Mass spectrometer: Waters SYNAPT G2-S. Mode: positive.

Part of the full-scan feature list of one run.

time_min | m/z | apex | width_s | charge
9.41 | 904.690 | 1.1e3 | 6 | 1
9.41 | 550.412 | 8.7e2 | 11 | -
9.41 | 621.360 | 5.7e2 | 34 | -
9.41 | 689.530 | 5.1e2 | 31 | -
9.41 | 821.634 | 4.7e2 | 8 | -
9.41 | 759.570 | 4.4e2 | 14 | -
9.44 | 792.589 | 7.1e3 | 8 | -
9.44 | 355.284 | 2.3e3 | 7 | -
9.44 | 544.457 | 1.8e3 | 7 | 1
9.44 | 327.253 | 1.8e3 | 5 | -
9.44 | 516.426 | 1.6e3 | 8 | -
9.44 | 628.497 | 1.1e3 | 6 | -
9.44 | 830.548 | 1.0e3 | 9 | -
9.44 | 531.237 | 1.0e3 | 6 | -
9.44 | 413.266 | 9.8e2 | 6 | -
9.44 | 401.238 | 9.6e2 | 41 | -
9.44 | 660.466 | 9.4e2 | 6 | -
9.44 | 395.206 | 9.1e2 | 8 | -
9.44 | 575.261 | 7.4e2 | 6 | -
9.44 | 761.575 | 7.0e2 | 8 | -
9.44 | 509.321 | 6.8e2 | 15 | -
9.44 | 488.394 | 6.2e2 | 8 | -
9.44 | 517.350 | 6.0e2 | 8 | -
9.44 | 526.431 | 5.9e2 | 18 | -
9.44 | 712.610 | 5.5e2 | 10 | -
9.44 | 891.673 | 5.0e2 | 9 | -
9.44 | 663.453 | 5.0e2 | 30 | -
9.44 | 313.272 | 4.9e2 | 9 | -
9.44 | 479.332 | 4.7e2 | 7 | -
9.44 | 704.549 | 4.7e2 | 18 | -
9.44 | 467.276 | 4.6e2 | 6 | -
9.44 | 909.713 | 4.3e2 | 7 | -
9.44 | 818.358 | 4.3e2 | 6 | -
9.44 | 718.563 | 4.2e2 | 14 | -
9.44 | 675.518 | 4.2e2 | 8 | -
9.44 | 802.644 | 4.1e2 | 15 | -
9.44 | 871.739 | 3.8e2 | 27 | -
9.46 | 236.168 | 7.3e2 | 9 | -
9.46 | 465.316 | 6.6e2 | 12 | -
9.46 | 691.494 | 4.7e2 | 31 | 1
9.46 | 677.469 | 4.7e2 | 15 | -
9.46 | 716.553 | 4.7e2 | 11 | -
9.46 | 484.253 | 4.2e2 | 25 | -
9.46 | 822.659 | 4.2e2 | 11 | -
9.46 | 665.423 | 3.9e2 | 6 | -
9.47 | 814.575 | 2.0e3 | 10 | 1
9.47 | 481.292 | 1.2e3 | 7 | -
9.47 | 566.389 | 8.1e2 | 49 | -
9.47 | 720.527 | 5.0e2 | 13 | -
9.49 | 283.263 | 2.4e3 | 4 | 1
9.49 | 818.614 | 2.2e3 | 4 | 1
9.49 | 483.369 | 1.1e3 | 5 | -
9.49 | 839.287 | 7.8e2 | 26 | 1
9.49 | 628.502 | 7.3e2 | 6 | -
9.49 | 801.632 | 6.2e2 | 26 | -
9.49 | 760.605 | 5.6e2 | 17 | 1
9.49 | 661.501 | 5.4e2 | 33 | -
9.49 | 780.702 | 4.8e2 | 13 | -
9.49 | 785.663 | 4.5e2 | 9 | -
9.49 | 788.581 | 4.0e2 | 16 | -
9.51 | 774.594 | 2.5e3 | 4 | 1
9.51 | 820.651 | 2.5e3 | 18 | 1
9.51 | 696.650 | 1.6e3 | 19 | 1
9.51 | 705.504 | 6.9e2 | 40 | -
9.51 | 663.461 | 6.4e2 | 13 | -
9.51 | 841.583 | 5.9e2 | 15 | -
9.51 | 649.476 | 4.1e2 | 23 | -
9.51 | 789.629 | 3.9e2 | 10 | -
9.53 | 730.567 | 2.9e3 | 5 | 1
9.53 | 908.705 | 9.1e2 | 12 | -
9.53 | 775.607 | 8.1e2 | 14 | -
9.53 | 782.586 | 6.1e2 | 12 | 1
9.53 | 539.384 | 5.6e2 | 10 | -
9.53 | 702.537 | 5.3e2 | 36 | -
9.53 | 593.419 | 4.3e2 | 22 | -
9.54 | 284.295 | 2.2e3 | 7 | -
9.54 | 733.541 | 7.6e2 | 34 | -
9.54 | 724.520 | 6.1e2 | 13 | -
9.54 | 636.468 | 4.6e2 | 11 | -
9.54 | 363.310 | 4.0e2 | 91 | -
9.56 | 642.515 | 4.1e3 | 4 | 1
9.56 | 686.548 | 5.8e2 | 15 | -
9.56 | 794.601 | 4.7e2 | 44 | -
9.56 | 703.553 | 4.3e2 | 13 | -
9.56 | 217.105 | 4.3e2 | 74 | -
9.56 | 273.166 | 3.8e2 | 21 | -
9.58 | 598.489 | 3.9e3 | 4 | 1
9.58 | 719.523 | 6.6e2 | 21 | -
9.58 | 733.521 | 5.5e2 | 16 | -
9.58 | 577.371 | 5.3e2 | 28 | -
9.58 | 173.078 | 5.0e2 | 67 | -
9.59 | 510.436 | 4.4e3 | 3 | -
9.59 | 554.463 | 3.5e3 | 4 | -
9.59 | 962.733 | 1.4e3 | 5 | 1
9.59 | 733.510 | 6.9e2 | 17 | -
9.59 | 481.871 | 6.7e2 | 4 | -
9.59 | 593.346 | 6.6e2 | 5 | -
9.59 | 385.235 | 5.8e2 | 11 | -
9.59 | 401.208 | 5.7e2 | 11 | -
9.59 | 639.482 | 4.9e2 | 12 | -
9.59 | 621.369 | 4.8e2 | 10 | -
9.59 | 579.333 | 4.2e2 | 24 | -
9.59 | 816.593 | 4.1e2 | 14 | -
9.61 | 405.357 | 3.6e3 | 4 | -
9.61 | 466.411 | 2.5e3 | 4 | 1
9.61 | 689.490 | 2.1e3 | 4 | 1
9.61 | 449.383 | 1.9e3 | 5 | -
9.61 | 439.194 | 5.5e2 | 25 | -
9.63 | 814.597 | 5.6e2 | 10 | -
9.63 | 402.357 | 4.9e2 | 48 | -
9.63 | 523.304 | 4.4e2 | 5 | -
9.63 | 605.386 | 3.9e2 | 6 | -
9.65 | 645.465 | 3.0e3 | 4 | 1
9.65 | 623.451 | 2.9e3 | 3 | -
9.65 | 509.327 | 8.3e2 | 21 | -
9.65 | 554.466 | 3.8e2 | 17 | -
9.66 | 601.438 | 3.5e3 | 5 | 1
9.66 | 425.410 | 1.7e3 | 6 | 1
9.66 | 682.512 | 1.0e3 | 17 | -
9.66 | 750.609 | 9.0e2 | 10 | 1
9.66 | 598.630 | 3.9e2 | 12 | -
9.66 | 485.302 | 3.9e2 | 34 | -
9.66 | 507.322 | 3.8e2 | 13 | -
9.68 | 368.425 | 6.4e3 | 7 | 1
9.68 | 538.357 | 8.1e2 | 38 | -
9.68 | 658.512 | 4.3e2 | 9 | -
9.71 | 535.400 | 3.8e3 | 6 | 2
9.71 | 557.412 | 3.4e3 | 6 | -
9.71 | 777.631 | 7.4e2 | 18 | -
9.71 | 395.167 | 5.2e2 | 37 | -
9.71 | 734.536 | 4.9e2 | 52 | -
9.71 | 567.388 | 3.9e2 | 46 | -
9.73 | 513.385 | 3.2e3 | 3 | 2
9.73 | 423.324 | 9.6e2 | 5 | -
9.73 | 506.317 | 7.8e2 | 84 | -
9.73 | 550.343 | 7.1e2 | 65 | -
9.73 | 797.551 | 6.8e2 | 8 | 1
9.73 | 737.552 | 6.2e2 | 17 | -
9.73 | 439.296 | 5.5e2 | 7 | -
9.73 | 550.419 | 4.8e2 | 14 | -
9.73 | 194.118 | 4.4e2 | 36 | -
9.73 | 608.387 | 3.8e2 | 8 | -
9.74 | 491.375 | 2.1e3 | 3 | -
9.74 | 482.861 | 1.8e3 | 3 | 2
9.74 | 509.324 | 1.2e3 | 29 | 1
9.74 | 493.350 | 9.9e2 | 9 | 1
9.74 | 816.602 | 6.5e2 | 8 | 1
9.74 | 782.596 | 6.4e2 | 29 | -
9.74 | 814.572 | 5.6e2 | 3 | -
9.74 | 215.125 | 5.5e2 | 38 | -
9.74 | 703.489 | 5.1e2 | 15 | -
9.74 | 538.364 | 4.6e2 | 11 | -
9.74 | 753.529 | 4.1e2 | 22 | -
9.74 | 313.186 | 3.9e2 | 59 | -
9.76 | 920.692 | 2.1e3 | 8 | -
9.76 | 469.359 | 7.7e2 | 5 | -
9.76 | 826.619 | 4.9e2 | 55 | -
9.76 | 781.583 | 4.8e2 | 14 | -
9.76 | 754.530 | 4.5e2 | 15 | -
9.76 | 691.487 | 3.9e2 | 7 | -
9.78 | 876.660 | 2.6e3 | 3 | -
9.78 | 688.484 | 2.3e3 | 59 | 1
9.78 | 776.622 | 1.7e3 | 16 | 1
9.78 | 732.510 | 1.1e3 | 31 | -
9.78 | 519.405 | 1.0e3 | 6 | 2
9.78 | 601.432 | 7.7e2 | 8 | -
9.78 | 626.659 | 4.4e2 | 39 | -
9.79 | 832.636 | 2.4e3 | 3 | -
9.79 | 510.891 | 9.8e2 | 6 | 2
9.79 | 1020.769 | 4.3e2 | 8 | -
9.81 | 772.579 | 8.0e2 | 13 | 1
9.81 | 728.551 | 7.6e2 | 8 | 1
9.81 | 802.639 | 5.5e2 | 4 | -
9.81 | 732.603 | 5.2e2 | 8 | 1
9.81 | 870.649 | 5.2e2 | 25 | -
9.81 | 789.601 | 5.0e2 | 7 | -
9.83 | 788.608 | 2.2e3 | 4 | -
9.83 | 593.344 | 1.1e3 | 6 | -
9.83 | 684.526 | 8.7e2 | 12 | -
9.83 | 640.498 | 7.5e2 | 12 | 1
9.83 | 486.505 | 6.4e2 | 6 | -
9.83 | 814.594 | 4.1e2 | 9 | -
9.85 | 745.588 | 1.1e3 | 5 | 1
9.85 | 723.544 | 7.1e2 | 6 | 2
9.85 | 533.305 | 5.7e2 | 18 | -
9.85 | 621.374 | 4.9e2 | 6 | -
9.85 | 695.595 | 3.8e2 | 7 | -
9.86 | 700.556 | 3.3e3 | 3 | -
9.86 | 577.334 | 6.1e2 | 23 | -
9.86 | 821.657 | 4.2e2 | 16 | -
9.86 | 420.344 | 3.8e2 | 8 | -
9.88 | 732.594 | 7.3e2 | 15 | 1
9.88 | 280.097 | 6.0e2 | 33 | -
9.88 | 666.639 | 5.4e2 | 22 | 1
9.90 | 612.504 | 3.5e3 | 4 | 1
9.90 | 406.329 | 1.1e3 | 4 | 1
9.90 | 439.426 | 1.1e3 | 7 | -
9.90 | 619.364 | 4.2e2 | 7 | -
9.90 | 838.630 | 3.9e2 | 14 | -
9.90 | 748.555 | 3.9e2 | 32 | -
9.91 | 568.479 | 3.2e3 | 4 | -
9.91 | 523.340 | 7.7e2 | 8 | -
9.91 | 507.367 | 6.9e2 | 12 | -
9.91 | 691.494 | 6.0e2 | 18 | -
9.91 | 551.335 | 4.6e2 | 28 | -
9.91 | 656.524 | 4.2e2 | 9 | -
9.93 | 419.373 | 3.0e3 | 7 | -
9.93 | 480.425 | 2.1e3 | 4 | -
9.93 | 414.431 | 7.5e2 | 7 | -
9.93 | 388.394 | 5.0e2 | 13 | -
9.93 | 827.649 | 4.3e2 | 24 | -
9.95 | 151.097 | 8.0e2 | 5 | -
9.95 | 776.538 | 6.2e2 | 37 | -
9.95 | 517.334 | 5.9e2 | 14 | -
9.95 | 549.355 | 4.1e2 | 7 | -
9.98 | 149.024 | 4.7e3 | 5 | -
9.98 | 577.338 | 5.9e2 | 5 | -
9.99 | 548.425 | 2.2e3 | 8 | 2
9.99 | 414.268 | 1.9e3 | 8 | -
9.99 | 786.596 | 9.0e2 | 10 | -
9.99 | 693.529 | 5.0e2 | 19 | -
9.99 | 593.421 | 4.3e2 | 30 | -
9.99 | 291.141 | 4.0e2 | 71 | -
9.99 | 535.361 | 3.8e2 | 21 | -
10.01 | 539.911 | 8.1e2 | 9 | 2
10.01 | 566.392 | 6.0e2 | 33 | -
10.01 | 694.543 | 5.5e2 | 21 | -
10.01 | 908.695 | 4.0e2 | 28 | -
10.03 | 705.505 | 9.4e2 | 25 | 1
10.03 | 566.386 | 6.9e2 | 19 | -
10.03 | 742.563 | 6.6e2 | 6 | -
10.03 | 701.526 | 6.2e2 | 7 | -
10.03 | 761.602 | 5.7e2 | 7 | -
10.03 | 801.634 | 5.5e2 | 14 | 1
10.03 | 703.486 | 5.1e2 | 7 | -
10.03 | 743.576 | 5.1e2 | 4 | 1
10.03 | 704.547 | 4.9e2 | 14 | -
10.03 | 690.532 | 4.3e2 | 12 | -
10.03 | 775.620 | 4.2e2 | 7 | -
10.05 | 521.381 | 1.6e3 | 14 | 1
10.05 | 705.498 | 8.6e2 | 8 | 1
10.05 | 719.539 | 7.6e2 | 5 | -
10.05 | 593.413 | 5.7e2 | 12 | -
10.05 | 814.589 | 5.5e2 | 22 | -
10.05 | 488.394 | 5.1e2 | 8 | -
10.05 | 795.606 | 5.0e2 | 30 | -
10.05 | 684.571 | 4.9e2 | 12 | -
10.05 | 663.457 | 4.6e2 | 20 | -
10.05 | 734.544 | 4.6e2 | 19 | -
10.05 | 706.499 | 4.5e2 | 6 | -
10.05 | 785.659 | 4.5e2 | 57 | -
10.05 | 705.537 | 4.4e2 | 13 | -
10.05 | 550.411 | 4.4e2 | 16 | -
10.05 | 790.659 | 4.3e2 | 29 | -
10.05 | 772.571 | 4.1e2 | 20 | -
10.05 | 517.429 | 3.8e2 | 7 | -
10.05 | 551.503 | 3.8e2 | 25 | -
10.06 | 747.550 | 7.7e2 | 28 | -
10.06 | 495.308 | 6.8e2 | 11 | -
10.06 | 240.232 | 5.0e2 | 27 | -
10.06 | 752.556 | 4.9e2 | 6 | -
10.06 | 717.505 | 4.9e2 | 39 | -
10.06 | 689.523 | 4.4e2 | 10 | -
10.06 | 891.664 | 4.3e2 | 38 | -
10.06 | 771.553 | 4.1e2 | 14 | -
10.06 | 539.355 | 4.0e2 | 20 | -
10.08 | 677.512 | 5.6e2 | 11 | -
10.08 | 754.535 | 4.0e2 | 7 | -
10.10 | 714.586 | 7.1e2 | 18 | 1
10.10 | 561.361 | 4.0e2 | 48 | -
10.11 | 311.295 | 1.3e3 | 5 | -
10.11 | 619.340 | 4.8e2 | 5 | -
10.13 | 605.397 | 7.8e2 | 10 | -
10.13 | 350.254 | 6.0e2 | 84 | -
10.13 | 952.727 | 4.0e2 | 23 | -
10.15 | 745.552 | 3.9e2 | 12 | -
10.17 | 401.238 | 1.2e3 | 88 | -
10.17 | 177.113 | 5.8e2 | 9 | -
10.17 | 484.253 | 4.2e2 | 22 | -
10.17 | 702.537 | 4.1e2 | 27 | -
10.18 | 601.444 | 5.2e2 | 8 | -
10.18 | 827.623 | 3.8e2 | 28 | -
10.20 | 338.342 | 2.5e3 | 5 | 1
10.22 | 577.446 | 3.3e3 | 7 | 2
10.22 | 733.519 | 4.2e2 | 13 | -
10.25 | 568.933 | 6.1e2 | 9 | 2
10.25 | 811.581 | 5.5e2 | 33 | -
10.25 | 684.577 | 4.3e2 | 16 | -
10.25 | 337.104 | 4.3e2 | 16 | -
10.25 | 430.974 | 3.9e2 | 14 | -
10.26 | 351.017 | 6.9e2 | 13 | -
10.26 | 411.345 | 6.3e2 | 5 | -
10.26 | 365.136 | 5.1e2 | 28 | -
10.28 | 725.522 | 1.2e3 | 4 | 1
10.28 | 271.060 | 6.3e2 | 14 | -
10.28 | 701.432 | 4.2e2 | 6 | -
10.28 | 635.394 | 4.2e2 | 16 | -
10.28 | 733.544 | 4.1e2 | 19 | -
10.30 | 703.507 | 2.4e3 | 8 | 2
10.30 | 677.472 | 5.8e2 | 8 | -
10.30 | 621.368 | 5.5e2 | 15 | -
10.30 | 619.418 | 3.8e2 | 4 | -
10.31 | 681.493 | 3.3e3 | 5 | 2
10.31 | 1008.791 | 7.0e2 | 13 | 1
10.31 | 770.564 | 6.5e2 | 8 | 1
10.31 | 462.290 | 6.2e2 | 24 | -
10.31 | 682.517 | 4.6e2 | 14 | -
10.31 | 273.168 | 4.0e2 | 22 | -
10.33 | 511.355 | 2.1e3 | 6 | 1
10.33 | 682.506 | 1.2e3 | 8 | 1
10.33 | 681.503 | 1.0e3 | 8 | -
10.33 | 354.285 | 4.4e2 | 37 | -
10.33 | 795.608 | 4.1e2 | 23 | -
10.33 | 785.569 | 4.0e2 | 13 | -
10.35 | 659.481 | 3.7e3 | 4 | 2
10.37 | 637.468 | 6.2e3 | 4 | 2
10.37 | 473.399 | 1.6e3 | 8 | 1
10.37 | 420.345 | 1.5e3 | 4 | 1
10.37 | 436.319 | 8.8e2 | 3 | -
10.37 | 421.345 | 7.6e2 | 4 | -
10.37 | 577.335 | 6.2e2 | 24 | -
10.37 | 769.595 | 4.1e2 | 18 | -
10.38 | 615.455 | 5.7e3 | 4 | 2
10.38 | 859.603 | 1.7e3 | 6 | 1
10.38 | 459.272 | 1.0e3 | 7 | -
10.38 | 607.441 | 7.4e2 | 3 | -
10.38 | 523.340 | 5.9e2 | 8 | -
10.38 | 552.635 | 4.8e2 | 63 | -
10.38 | 507.364 | 4.6e2 | 8 | -
10.38 | 538.365 | 4.2e2 | 7 | -
10.38 | 436.036 | 4.1e2 | 28 | -
10.40 | 593.441 | 5.3e3 | 4 | 2
10.40 | 776.615 | 5.6e2 | 10 | -
10.40 | 584.927 | 5.5e2 | 4 | -
10.40 | 570.454 | 4.6e2 | 57 | -
10.40 | 446.977 | 4.0e2 | 13 | -
10.42 | 668.618 | 4.5e3 | 12 | 1
10.42 | 694.633 | 4.3e2 | 22 | -
10.43 | 571.429 | 5.9e3 | 4 | 2
10.43 | 583.405 | 5.2e2 | 89 | -
10.43 | 645.466 | 5.0e2 | 12 | -
10.43 | 875.574 | 4.0e2 | 13 | -
10.43 | 597.959 | 4.0e2 | 7 | -
10.45 | 549.414 | 5.4e3 | 4 | 2
10.45 | 540.901 | 1.2e3 | 3 | -
10.45 | 649.409 | 4.8e2 | 7 | -
10.45 | 717.498 | 3.9e2 | 13 | -
10.47 | 527.402 | 4.4e3 | 5 | 2
10.47 | 606.467 | 3.1e3 | 8 | 2
10.47 | 518.888 | 2.1e3 | 5 | 2
10.47 | 453.441 | 6.0e2 | 7 | -
10.47 | 876.593 | 4.4e2 | 5 | -
10.47 | 670.621 | 4.2e2 | 13 | -
10.47 | 414.981 | 4.0e2 | 33 | -
10.49 | 505.389 | 2.6e3 | 4 | 2
10.49 | 859.609 | 1.3e3 | 11 | -
10.49 | 1046.754 | 6.7e2 | 8 | 1
10.49 | 738.566 | 6.3e2 | 8 | -
10.49 | 462.954 | 6.1e2 | 29 | -
10.49 | 801.647 | 3.9e2 | 12 | -
10.51 | 1002.728 | 1.8e3 | 7 | 1
10.51 | 483.376 | 1.8e3 | 4 | -
10.51 | 420.042 | 1.2e3 | 44 | -
10.51 | 419.315 | 1.1e3 | 5 | 1
10.51 | 538.360 | 7.6e2 | 10 | -
10.51 | 275.164 | 7.0e2 | 6 | -
10.51 | 500.909 | 6.7e2 | 22 | -
10.51 | 340.084 | 6.7e2 | 19 | -
10.51 | 621.360 | 6.3e2 | 43 | -
10.51 | 557.408 | 4.7e2 | 44 | -
10.51 | 792.706 | 4.4e2 | 51 | -
10.51 | 891.671 | 3.8e2 | 14 | -
10.51 | 424.997 | 3.8e2 | 49 | -
10.51 | 646.463 | 3.8e2 | 15 | -
10.53 | 904.691 | 2.2e3 | 5 | 1
10.53 | 514.534 | 9.3e2 | 6 | 1
10.53 | 484.934 | 7.2e2 | 34 | -
10.53 | 979.629 | 4.0e2 | 5 | -
10.55 | 958.703 | 2.3e3 | 11 | 1
10.55 | 688.490 | 1.1e3 | 12 | -
10.55 | 124.087 | 1.0e3 | 106 | -
10.55 | 861.663 | 8.3e2 | 5 | -
10.55 | 398.971 | 3.9e2 | 50 | -
10.57 | 860.667 | 2.8e3 | 4 | 1
10.57 | 733.513 | 6.5e2 | 23 | -
10.57 | 345.040 | 6.4e2 | 37 | -
10.57 | 339.053 | 5.2e2 | 14 | -
10.58 | 816.642 | 2.7e3 | 5 | 1
10.58 | 447.404 | 1.4e3 | 5 | 1
10.58 | 908.704 | 4.6e2 | 100 | -
10.60 | 914.677 | 5.1e3 | 9 | 1
10.60 | 638.608 | 1.6e3 | 11 | -
10.60 | 606.472 | 5.5e2 | 5 | -
10.62 | 772.614 | 2.2e3 | 4 | 1
10.62 | 935.608 | 5.8e2 | 9 | 1
10.62 | 860.612 | 5.7e2 | 10 | -
10.62 | 577.439 | 5.0e2 | 29 | -
10.62 | 556.440 | 3.8e2 | 34 | -
10.63 | 870.651 | 7.8e3 | 10 | 1
10.63 | 728.587 | 2.1e3 | 4 | 1
